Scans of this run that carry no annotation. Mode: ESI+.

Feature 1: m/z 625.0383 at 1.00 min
weak, below 5%	475.9934 / 477.9870 / 558.0165
medium, 5-20%	540.0068 / 623.0319
strong, above 20% of base peak	622.0288

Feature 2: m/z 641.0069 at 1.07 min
medium, 5-20%	244.0659 / 295.9830 / 504.6847 / 522.0211 / 554.2914 / 604.0137 / 623.0458 / 624.0131
strong, above 20% of base peak	350.8936 / 358.9131 / 426.8010 / 457.7402 / 519.9886 / 532.8051 / 545.4069 / 602.0249 / 603.0242

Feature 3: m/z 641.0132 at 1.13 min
medium, 5-20%	212.9032 / 289.9423 / 356.9057 / 419.9352 / 428.8366 / 450.9113 / 455.9951 / 466.9072 / 478.9950 / 481.7755 / 486.8329 / 490.2709 / 516.9373 / 520.9942 / 521.9991 / 527.0087 / 532.7681 / 538.0131 / 539.0140 / 539.9964 / 555.6574 / 573.9736 / 581.9366 / 582.0029 / 583.0291 / 601.9705 / 602.1265 / 603.1158 / 613.7451
strong, above 20% of base peak	343.8988 / 591.3361 / 602.0198 / 603.0125 / 622.0573

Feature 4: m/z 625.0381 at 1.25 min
weak, below 5%	393.9708 / 455.9885 / 475.9926 / 558.0168
medium, 5-20%	477.9905 / 540.0069 / 623.0318
strong, above 20% of base peak	622.0286

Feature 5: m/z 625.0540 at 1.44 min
weak, below 5%	477.9900 / 558.0187
medium, 5-20%	540.0066 / 623.0316
strong, above 20% of base peak	622.0292

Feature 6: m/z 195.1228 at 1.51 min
weak, below 5%	78.0404 / 79.0531 / 91.0519 / 107.0835 / 136.0477 / 138.9535 / 144.9582 / 154.9415 / 170.9151 / 173.1198 / 176.8873
medium, 5-20%	77.0376 / 84.9575 / 85.0824 / 86.0789 / 95.0835 / 96.9358 / 105.0341 / 108.0530 / 116.9858 / 130.9297 / 169.1339 / 172.9579 / 186.9353
strong, above 20% of base peak	107.0492 / 135.0433

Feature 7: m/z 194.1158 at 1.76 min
weak, below 5%	76.9239 / 80.9446 / 84.9594 / 112.9207 / 133.0641 / 133.0974 / 146.0469
medium, 5-20%	77.0388 / 89.0611 / 109.0503 / 115.0082 / 125.9855 / 129.9602 / 132.9586 / 133.9551 / 134.9375 / 136.0475 / 147.0412 / 150.0614 / 176.9318 / 180.9149 / 187.9303
strong, above 20% of base peak	107.0484 / 135.0444

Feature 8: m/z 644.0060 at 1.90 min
strong, above 20% of base peak	278.9514 / 286.9258 / 304.8311 / 307.9613 / 325.9653 / 334.0310 / 351.0027 / 377.9282 / 383.8020 / 410.9597 / 413.9117 / 428.9830 / 429.2981 / 431.7877 / 442.7188 / 447.8256 / 455.9938 / 466.8517 / 473.0288 / 477.9937 / 491.7242 / 508.1788 / 509.6651 / 518.0001 / 519.9902 / 542.0119 / 582.0110 / 597.9529 / 602.0262 / 603.0378 / 622.0131

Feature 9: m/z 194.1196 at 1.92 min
weak, below 5%	135.1177
medium, 5-20%	79.0528 / 96.9953 / 105.0681 / 132.0412 / 136.0497 / 136.9301 / 149.1012 / 152.9534 / 172.9498 / 172.9679 / 177.1041 / 180.8550 / 189.0226
strong, above 20% of base peak	107.0493 / 118.9207 / 135.0444

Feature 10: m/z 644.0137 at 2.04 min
medium, 5-20%	152.8961 / 168.0008 / 288.9885 / 317.8984 / 341.2326 / 391.9688 / 396.9964 / 426.4930 / 466.9612 / 517.9975 / 520.7679 / 528.3489 / 535.8232 / 538.0148 / 539.8006 / 540.0042 / 541.8469 / 541.9998 / 602.1258 / 603.0162 / 604.0148 / 611.6866 / 611.9697 / 615.9915 / 619.9365 / 622.0095
strong, above 20% of base peak	602.0266 / 644.0102

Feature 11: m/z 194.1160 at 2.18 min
weak, below 5%	79.0563 / 82.9349 / 98.8751 / 108.0504 / 109.9582 / 131.9303 / 132.9055 / 135.0141 / 139.9839 / 141.1389 / 141.9677 / 146.0242 / 149.1037 / 164.9840 / 168.9247 / 174.9883 / 188.9264
medium, 5-20%	84.9595 / 128.9384 / 128.9537 / 136.0482 / 136.9330 / 142.0475 / 160.9088 / 194.1181
strong, above 20% of base peak	107.0487 / 135.0433

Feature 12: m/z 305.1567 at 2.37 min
weak, below 5%	154.9994
medium, 5-20%	84.9578 / 97.0339 / 107.0421 / 109.1002 / 110.0720 / 118.0683 / 140.0658 / 173.0982 / 179.9078 / 181.8711 / 185.9848 / 188.8547 / 189.1022 / 193.0207 / 211.9300 / 212.8524 / 217.9222 / 224.1565 / 238.8758 / 240.0931 / 242.8415 / 247.0798 / 251.0486 / 256.9864 / 281.8766
strong, above 20% of base peak	305.1553

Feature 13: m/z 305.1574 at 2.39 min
medium, 5-20%	84.0449 / 84.9585 / 90.9485 / 98.0976 / 115.0794 / 131.9307 / 140.0562 / 149.9386 / 151.0293 / 151.8748 / 169.0125 / 173.0299 / 182.1537 / 183.0341 / 187.0086 / 189.0408 / 204.9371 / 217.1018 / 220.8622 / 252.8393 / 271.0245 / 276.8198 / 283.7912 / 285.0003
strong, above 20% of base peak	305.1569

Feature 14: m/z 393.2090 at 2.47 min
medium, 5-20%	84.9595 / 96.9346 / 100.9742 / 100.9893 / 110.9460 / 134.0416 / 136.9289 / 140.0238 / 148.8745 / 149.0224 / 170.9980 / 174.0526 / 178.8928 / 215.0891 / 219.0544 / 219.1154 / 248.0333 / 252.8349 / 255.0448 / 281.9531 / 288.9913 / 292.8509 / 292.9424 / 304.0767 / 323.8984 / 324.8791 / 334.9712 / 340.8462 / 344.8508 / 344.9811 / 349.0536 / 364.9674 / 365.8750 / 369.1992 / 376.9672
strong, above 20% of base peak	393.2117

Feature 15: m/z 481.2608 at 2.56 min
weak, below 5%	296.8632 / 407.1026
medium, 5-20%	80.9470 / 130.9977 / 132.0537 / 164.9227 / 168.9461 / 203.0931 / 227.0902 / 233.1021 / 239.0518 / 273.9574 / 304.0428 / 305.9513 / 326.8122 / 331.8194 / 331.9611 / 358.0488 / 364.7628 / 370.9915 / 375.9663 / 417.0938 / 418.9925 / 445.7272
strong, above 20% of base peak	481.2612

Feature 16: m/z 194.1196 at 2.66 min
medium, 5-20%	79.0519 / 83.9207 / 83.9741 / 84.9566 / 92.0462 / 93.0548 / 96.9375 / 110.9782 / 120.0778 / 121.0301 / 125.9593 / 131.0101 / 131.0682 / 138.9927 / 166.9490 / 170.9180 / 179.0734 / 192.1008
strong, above 20% of base peak	107.0489 / 135.0437 / 136.9330 / 194.1192

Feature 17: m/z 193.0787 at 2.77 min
weak, below 5%	132.8231 / 140.9492
medium, 5-20%	84.9586 / 93.0421 / 95.0495 / 95.9339 / 108.0495 / 131.0828 / 134.0918 / 136.0826 / 136.9331 / 141.9712 / 148.0900 / 152.1062 / 163.0769 / 165.1001 / 187.9683 / 188.9241 / 189.0386 / 190.9052 / 190.9372
strong, above 20% of base peak	107.0509 / 135.0444

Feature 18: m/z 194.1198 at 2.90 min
weak, below 5%	118.9443
medium, 5-20%	79.0526 / 95.0502 / 107.0829 / 115.0094 / 118.9525 / 125.9615 / 131.9264 / 136.0451 / 136.9307 / 140.9566 / 151.9823 / 154.9396 / 162.9141 / 170.9117 / 175.0797 / 186.9332 / 194.1168
strong, above 20% of base peak	107.0483 / 135.0432

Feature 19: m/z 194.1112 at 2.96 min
weak, below 5%	83.9503 / 110.9596 / 136.9353 / 156.9745
medium, 5-20%	84.9585 / 98.0625 / 107.0509 / 127.9994 / 136.0494 / 144.9874 / 154.9367 / 163.1127 / 167.9160 / 168.9484 / 170.9086
strong, above 20% of base peak	135.0433

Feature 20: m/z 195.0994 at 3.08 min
weak, below 5%	98.0571 / 102.9330 / 106.0720 / 118.9538 / 120.9794 / 140.9457 / 142.1403 / 151.9069 / 163.0735 / 172.9551 / 175.1817 / 184.0290 / 187.0602
medium, 5-20%	107.0491 / 115.9587 / 117.0667 / 136.0456 / 140.0881 / 144.0236 / 152.9529 / 153.0377 / 154.9411 / 170.9146 / 182.9195 / 187.1146 / 188.9257
strong, above 20% of base peak	135.0433

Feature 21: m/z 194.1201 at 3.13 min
weak, below 5%	133.1175 / 137.1079
medium, 5-20%	77.0359 / 82.9316 / 84.9357 / 84.9594 / 95.0467 / 102.9739 / 105.0392 / 108.0502 / 110.9767 / 121.0106 / 131.0978 / 133.0990 / 134.9192 / 135.0148 / 138.9590 / 144.9864 / 160.9747 / 168.9262 / 186.9376 / 190.9642 / 194.1162
strong, above 20% of base peak	107.0480 / 135.0437 / 136.0475

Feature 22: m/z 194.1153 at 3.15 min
weak, below 5%	108.9093 / 136.9317 / 137.0225
medium, 5-20%	84.9562 / 108.0543 / 116.9721 / 121.0729 / 136.0478 / 141.0672 / 147.9640
strong, above 20% of base peak	107.0489 / 135.0434

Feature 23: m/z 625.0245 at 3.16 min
weak, below 5%	475.9938 / 477.9899 / 558.0167
medium, 5-20%	540.0070 / 623.0325
strong, above 20% of base peak	622.0289

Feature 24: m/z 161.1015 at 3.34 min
medium, 5-20%	74.9986 / 76.9285 / 77.0065 / 78.0372 / 78.9223 / 79.0372 / 80.0482 / 84.9371 / 86.0041 / 94.0069 / 94.0380 / 95.0116 / 98.9856 / 102.9720 / 103.0521 / 105.0596 / 107.0746 / 108.9580 / 109.0314 / 115.0573 / 117.0560 / 117.9338 / 120.0569 / 122.9804 / 128.9468 / 145.0764 / 148.9448 / 150.9795 / 159.0676
strong, above 20% of base peak	80.9433 / 81.0697 / 84.9592 / 89.9385 / 103.0060 / 113.9609 / 130.0620

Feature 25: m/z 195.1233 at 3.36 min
weak, below 5%	154.0769
medium, 5-20%	79.0525 / 91.0548 / 108.0499 / 116.9618 / 118.9531 / 136.0470 / 136.9303 / 138.9344 / 148.0809 / 156.9487 / 163.0390
strong, above 20% of base peak	107.0482 / 135.0442

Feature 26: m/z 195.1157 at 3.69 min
weak, below 5%	125.0063 / 127.8810 / 137.9417 / 153.1364 / 176.0493 / 178.9113
medium, 5-20%	77.0416 / 98.9861 / 108.0534 / 109.9279 / 136.0488 / 136.9301 / 138.9629 / 149.1061 / 154.9062 / 163.0398 / 163.9438 / 171.0485 / 180.9083 / 190.9611
strong, above 20% of base peak	107.0493 / 135.0440

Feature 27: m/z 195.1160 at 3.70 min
weak, below 5%	113.9605 / 140.9884
medium, 5-20%	79.0536 / 91.0522 / 106.0638 / 109.0535 / 110.0477 / 114.9392 / 123.0798 / 136.0490 / 152.8644 / 153.1444 / 154.0772 / 154.9789 / 169.1308
strong, above 20% of base peak	107.0480 / 120.0795 / 135.0452

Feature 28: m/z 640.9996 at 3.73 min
medium, 5-20%	100.9430 / 132.9843 / 140.0684 / 252.0329 / 293.0042 / 344.0140 / 361.0001 / 373.8142 / 388.9869 / 390.1053 / 397.9925 / 402.8848 / 404.1505 / 428.0232 / 449.3748 / 453.8397 / 454.8155 / 454.9508 / 489.8385 / 495.0348 / 508.7669 / 522.8530 / 525.6672 / 531.8408 / 543.0541 / 544.4099 / 545.7906 / 546.0440 / 546.9512 / 564.0662 / 603.0106 / 622.0270 / 630.9910
strong, above 20% of base peak	248.9693 / 540.9924 / 602.0279

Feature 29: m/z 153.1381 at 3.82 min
medium, 5-20%	82.0646 / 107.8580 / 112.1113 / 112.9191 / 132.9776 / 141.9940
strong, above 20% of base peak	98.0844 / 153.1386

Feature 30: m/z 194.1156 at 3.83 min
weak, below 5%	178.9165 / 194.1134
medium, 5-20%	96.0559 / 102.9712 / 106.9681 / 108.0533 / 118.9535 / 128.9579 / 136.0501 / 154.9881 / 170.9645 / 176.8908 / 185.0275
strong, above 20% of base peak	107.0490 / 135.0445

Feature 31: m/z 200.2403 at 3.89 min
weak, below 5%	131.9782 / 150.9807 / 174.9696
medium, 5-20%	76.9276 / 83.9435 / 84.9599 / 91.0521 / 101.0046 / 106.9906 / 115.0517 / 117.9374 / 117.9535 / 128.9487 / 133.0158 / 140.9516 / 142.9341 / 156.0146 / 158.9722 / 160.9528 / 194.9918
strong, above 20% of base peak	116.1446 / 200.2375

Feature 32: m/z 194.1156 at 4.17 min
weak, below 5%	109.9277 / 136.9262
medium, 5-20%	80.0505 / 108.0528 / 118.9188 / 119.9591 / 129.9437 / 130.8841 / 132.9702 / 136.0467 / 158.9242
strong, above 20% of base peak	107.0492 / 135.0434

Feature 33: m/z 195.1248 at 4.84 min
weak, below 5%	98.0584 / 107.1065 / 167.9158 / 172.9489
medium, 5-20%	77.0381 / 84.9582 / 85.9465 / 87.9435 / 97.0459 / 105.0674 / 124.1085 / 126.9773 / 131.0196 / 144.9592 / 148.9923 / 149.1060 / 150.8905 / 151.9373
strong, above 20% of base peak	107.0486 / 135.0442

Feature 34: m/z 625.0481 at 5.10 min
weak, below 5%	393.9706 / 475.9932 / 558.0150
medium, 5-20%	477.9903 / 540.0073 / 623.0317
strong, above 20% of base peak	622.0289

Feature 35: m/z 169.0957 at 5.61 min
medium, 5-20%	88.9077 / 94.9474 / 110.0011 / 111.9354 / 125.1144 / 130.0085 / 132.0305 / 147.9611
strong, above 20% of base peak	84.9591

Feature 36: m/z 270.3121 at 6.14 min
weak, below 5%	84.9569 / 119.9719 / 128.9526 / 154.9362 / 184.2070 / 231.1253 / 246.9052
medium, 5-20%	77.0210 / 102.1276 / 114.9646 / 149.9100 / 150.0783 / 160.9297 / 170.9518
strong, above 20% of base peak	186.2234 / 270.3159

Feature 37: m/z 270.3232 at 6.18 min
medium, 5-20%	221.9952 / 222.1782 / 262.8826 / 265.9693
strong, above 20% of base peak	83.0855 / 88.9668 / 105.0675 / 117.0020 / 134.9651 / 141.9588 / 158.0146 / 158.8876 / 182.0052 / 184.1972 / 186.2224 / 187.2267 / 191.1300 / 221.1564 / 228.0839 / 265.0627 / 267.0848 / 268.3007

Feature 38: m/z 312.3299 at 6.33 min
medium, 5-20%	81.0720 / 82.0721 / 83.0226 / 85.1002 / 97.0281 / 100.0732 / 102.0882 / 108.0471 / 116.1080 / 145.1378 / 163.9106 / 217.1616 / 244.9549 / 247.9325 / 254.8729 / 268.1147 / 281.0461 / 293.8668
strong, above 20% of base peak	312.3274

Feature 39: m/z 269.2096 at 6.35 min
medium, 5-20%	88.0754 / 109.0971 / 148.0885 / 191.1084 / 194.0499 / 222.1461 / 245.9825
strong, above 20% of base peak	186.2238 / 213.1344

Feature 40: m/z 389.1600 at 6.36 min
weak, below 5%	291.0413
medium, 5-20%	87.0440 / 91.0526 / 117.9607 / 167.0811 / 184.8934 / 188.0198 / 212.0244 / 222.1800 / 226.9832 / 234.8795 / 236.9621 / 248.0432 / 249.0447 / 262.0489 / 273.0861 / 294.8416 / 306.0770 / 307.0432 / 321.0210 / 323.0455 / 325.0799 / 326.0862 / 340.3350 / 347.1207 / 349.9916 / 357.3066 / 357.9976 / 374.0229
strong, above 20% of base peak	211.0279 / 229.0367 / 247.0441 / 287.0567 / 305.0655 / 323.0771 / 324.0800

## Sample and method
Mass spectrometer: maXis
Method: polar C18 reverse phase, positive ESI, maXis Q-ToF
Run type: blank
Data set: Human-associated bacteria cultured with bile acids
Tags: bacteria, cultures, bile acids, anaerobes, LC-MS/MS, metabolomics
